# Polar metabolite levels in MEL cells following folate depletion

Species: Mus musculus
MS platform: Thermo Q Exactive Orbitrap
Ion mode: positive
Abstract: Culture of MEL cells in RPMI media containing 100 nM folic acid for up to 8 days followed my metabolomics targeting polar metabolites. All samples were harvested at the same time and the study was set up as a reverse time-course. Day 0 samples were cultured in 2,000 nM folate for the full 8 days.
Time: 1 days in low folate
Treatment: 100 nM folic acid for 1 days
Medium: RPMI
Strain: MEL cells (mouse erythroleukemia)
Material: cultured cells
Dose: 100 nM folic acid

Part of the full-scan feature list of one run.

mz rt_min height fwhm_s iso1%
251.123 2.71 2.9e6 19 9
170.045 2.71 1.9e6 16 8
188.055 2.71 1.6e6 19 10
196.154 2.71 1.4e6 16 7
298.096 2.78 2.9e6 18 10
130.086 2.81 3.5e6 19 6
202.180 2.91 1.6e6 25 11
187.053 3.03 6.7e6 19 -
123.055 3.05 5.1e7 10 6
355.063 3.13 2.0e6 16 20
268.175 3.13 8.5e5 15 12
170.092 3.15 4.1e6 13 7
147.076 3.44 7.8e5 21 7
144.982 3.52 1.2e6 139 -
170.081 3.59 1.8e7 7 -
232.154 3.61 2.8e6 22 14
113.071 3.64 7.9e5 15 7
170.081 3.69 2.4e7 7 8
152.071 3.69 1.2e6 16 9
118.123 3.71 8.6e5 19 8
168.065 3.79 1.3e6 16 -
124.087 3.91 1.2e6 6 -
383.399 4.13 8.0e5 160 -
136.062 4.40 1.6e6 36 6
134.027 4.40 1.1e6 28 -
220.118 4.47 1.2e7 44 10
245.095 4.57 1.8e6 41 11
117.085 4.66 2.8e7 16 4
233.162 4.66 1.9e6 13 8
338.341 4.66 1.7e6 190 24
281.099 4.66 1.4e6 22 -
124.087 4.66 1.3e6 6 -
334.113 4.66 8.9e5 23 -
289.055 4.66 8.8e5 23 16
166.072 4.66 8.3e5 22 -
241.154 4.71 2.1e6 26 -
215.139 4.71 1.6e6 29 -
166.086 4.74 1.1e7 7 -
176.113 4.81 4.4e7 7 -
172.106 4.83 3.9e6 9 -
126.101 4.86 9.3e5 17 -
176.113 4.90 4.7e7 12 -
166.086 4.90 2.1e7 16 9
129.105 4.90 1.0e7 16 -
120.081 4.90 6.2e6 19 -
172.106 4.90 3.8e6 10 3
175.110 4.90 3.7e6 17 -
139.123 4.90 2.1e6 362 -
74.096 4.90 1.2e6 7 -
115.123 4.95 1.2e6 16 -
182.165 5.19 1.1e6 281 -
112.050 5.32 2.1e6 20 6
142.063 5.32 1.7e6 19 -
228.098 5.34 9.3e5 22 -
133.105 5.41 1.3e6 6 -
115.123 5.41 1.2e6 28 -
86.096 5.53 6.3e6 12 -
132.102 5.56 3.3e7 19 7
139.119 5.56 2.5e7 19 -
171.113 5.56 2.1e6 405 -
92.110 5.56 1.5e6 19 -
115.123 5.56 1.2e6 7 -
138.116 5.56 9.8e5 17 -
162.076 5.58 1.1e7 7 -
74.096 5.58 1.5e6 38 -
127.061 5.65 9.5e5 6 -
130.050 5.65 9.0e5 7 -
259.103 5.66 1.4e6 16 10
74.096 5.68 1.3e6 9 -
162.076 5.72 3.5e7 9 -
216.098 5.75 7.6e6 17 9
112.050 5.75 1.1e6 7 -
204.123 5.77 3.6e6 19 10
115.123 5.80 1.3e6 9 -
210.196 5.82 8.0e5 180 -
112.050 5.84 2.6e6 6 -
130.159 5.87 1.7e6 39 -
162.076 5.89 6.1e7 10 -
112.050 5.91 3.6e6 6 -
116.071 5.91 1.8e6 16 -
86.096 5.94 5.6e6 10 -
127.061 5.96 1.0e7 17 5
163.079 5.99 5.0e6 26 11
130.050 5.99 3.0e6 17 5
116.071 5.99 2.1e6 13 6
145.049 5.99 2.0e6 26 7
115.123 5.99 1.3e6 6 9
144.982 5.99 1.0e6 56 5
139.119 6.01 1.8e7 16 -
74.096 6.01 1.4e6 26 -
132.102 6.03 3.1e7 6 -
92.110 6.03 1.4e6 20 -
205.097 6.39 3.1e6 22 12
188.071 6.39 1.5e6 20 12
216.134 6.39 1.4e6 20 -
156.072 6.46 1.7e7 16 0
150.058 6.46 1.3e7 20 -
138.049 6.46 3.4e6 22 -
192.050 6.46 2.0e6 29 6
282.119 6.49 1.1e6 17 13
133.032 6.49 9.2e5 23 -
204.086 6.58 4.0e6 20 8
267.155 6.58 3.7e6 19 10
222.097 6.58 3.2e6 20 9
244.079 6.58 1.4e6 19 8
186.076 6.58 1.2e6 20 9
115.123 6.71 1.4e6 77 -
224.113 6.71 1.1e6 16 8
152.057 6.87 3.3e6 15 5
184.181 6.87 1.4e6 297 -
74.096 7.06 2.0e6 61 -
219.097 7.14 2.8e6 15 8
188.176 7.14 2.7e6 214 -
181.028 7.14 1.3e6 30 6
146.165 7.14 1.2e6 28 -
140.002 7.14 1.1e6 31 -
166.072 7.14 8.9e5 16 -
205.118 7.21 6.4e6 9 9
189.087 7.21 3.8e6 9 8
130.050 7.21 2.2e6 7 -
194.048 7.25 3.6e6 11 5
187.108 7.25 3.0e6 11 8
205.082 7.25 2.5e6 9 -
352.123 7.25 2.1e6 8 15
190.107 7.25 1.8e6 9 8
165.066 7.25 1.6e6 9 -
139.050 7.25 9.0e5 9 -
118.086 7.29 1.0e7 25 6
124.100 7.29 8.4e6 11 -
72.081 7.29 8.4e5 25 -
166.072 7.33 2.4e6 16 8
116.065 7.33 2.3e6 9 -
240.109 7.33 2.0e6 18 -
337.160 7.33 7.7e5 24 -
116.074 7.37 4.2e6 9 16
116.066 7.37 4.0e6 7 -
219.019 7.37 1.2e6 23 -
241.117 7.37 1.0e6 21 -
242.124 7.37 8.9e5 18 -
117.068 7.40 2.8e6 18 8
116.104 7.40 1.7e6 18 -
116.036 7.40 1.6e6 14 -
116.071 7.44 7.9e8 18 0
122.084 7.44 4.8e7 18 -
117.074 7.44 4.6e7 18 2
70.065 7.44 1.5e7 18 6
241.154 7.44 2.9e6 21 14
231.134 7.48 2.7e6 18 13
116.038 7.48 1.6e6 11 -
138.053 7.48 1.6e6 11 -
121.081 7.48 1.5e6 18 -
75.076 7.48 1.2e6 18 -
327.158 7.52 1.1e6 21 -
111.092 7.52 1.0e6 90 -
786.162 7.52 9.5e5 14 -
118.086 7.56 6.8e6 101 -
116.076 7.56 2.9e6 23 -
116.077 7.56 1.7e6 18 -
152.047 7.59 1.3e6 220 -
182.081 7.67 3.0e7 14 10
192.108 7.67 1.9e7 16 -
165.055 7.67 4.8e6 14 10
136.076 7.67 2.9e6 14 12
174.085 7.67 2.6e6 16 -
145.099 7.67 1.9e6 16 -
191.105 7.67 1.4e6 16 -
188.101 7.67 1.3e6 14 -
123.044 7.67 9.5e5 14 -
206.102 7.71 6.9e6 16 8
122.081 7.71 1.0e6 11 -
146.980 7.79 8.4e5 129 -
144.982 7.86 1.7e6 58 -
162.112 7.90 1.3e7 14 8
810.132 7.94 1.9e6 16 32
385.128 8.09 9.3e5 13 15
170.129 8.09 9.0e5 30 -
213.123 8.13 1.0e6 48 11
173.092 8.21 5.3e6 14 7
244.129 8.21 1.0e6 14 10
166.053 8.25 1.6e6 14 4
306.129 8.32 2.5e7 17 11
344.090 8.40 5.7e6 10 13
204.086 8.40 2.2e6 12 7
247.057 8.44 2.3e7 11 7
390.114 8.44 6.5e6 16 17
269.039 8.44 2.7e6 10 6
292.115 8.44 1.7e6 9 9
574.094 8.44 9.5e5 16 16
247.140 8.55 8.0e6 14 8
383.399 8.57 1.2e6 15 25
212.095 8.59 2.3e7 20 7
237.108 8.59 6.8e6 11 9
238.092 8.59 3.1e6 11 -
74.096 8.59 2.4e6 114 -
255.118 8.59 2.3e6 8 9
201.016 8.59 2.1e6 16 4
253.103 8.59 1.9e6 8 9
254.069 8.59 1.5e6 15 8
327.129 8.59 8.1e5 11 18
214.032 8.59 7.7e5 48 -
